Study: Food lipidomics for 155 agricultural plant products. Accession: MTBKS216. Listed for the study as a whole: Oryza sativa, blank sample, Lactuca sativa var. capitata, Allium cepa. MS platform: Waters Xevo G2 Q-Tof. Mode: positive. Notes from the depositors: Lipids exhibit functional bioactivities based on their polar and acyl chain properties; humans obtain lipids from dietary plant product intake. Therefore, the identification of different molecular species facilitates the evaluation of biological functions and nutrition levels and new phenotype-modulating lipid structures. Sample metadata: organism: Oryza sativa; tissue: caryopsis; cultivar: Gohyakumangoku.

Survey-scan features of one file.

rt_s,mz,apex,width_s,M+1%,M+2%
2,239.122,9.4e2,1,-,-
3,298.173,6.0e2,2,-,-
3,269.248,1.3e3,3,-,-
3,251.186,9.3e2,1,-,-
3,255.126,6.3e2,1,-,-
3,223.094,9.0e2,1,-,-
4,316.169,6.2e2,1,-,-
4,391.284,6.0e2,2,-,-
4,185.118,9.3e2,2,-,-
4,257.137,8.3e2,2,-,-
4,245.139,6.4e2,2,-,-
4,215.133,6.4e2,4,-,-
5,201.111,9.4e2,1,-,-
5,197.116,1.1e3,3,-,-
5,288.184,8.5e2,1,-,-
5,193.122,7.1e2,2,-,-
5,251.130,6.8e2,3,-,-
5,171.101,1.1e3,4,-,-
5,272.187,6.9e2,3,-,-
5,239.166,6.5e2,2,-,-
5,129.102,8.5e2,3,-,-
6,251.182,1.0e3,2,-,-
6,243.120,9.9e2,2,-,-
6,171.149,1.3e3,9,-,-
6,139.052,1.1e3,3,-,-
7,213.112,1.3e3,2,-,-
7,245.134,1.2e3,2,-,-
7,244.157,1.1e3,3,-,-
7,253.143,9.6e2,4,-,-
7,205.084,7.8e2,2,-,-
7,269.244,6.1e2,2,-,-
7,223.130,1.4e3,3,-,-
7,185.120,1.0e3,4,-,-
7,290.162,7.8e2,1,-,-
7,318.190,7.5e2,3,-,-
7,237.150,7.3e2,4,-,-
7,261.153,6.2e2,4,-,-
7,255.161,1.2e3,2,-,-
7,155.110,1.0e3,3,-,-
7,164.959,6.7e2,1,-,-
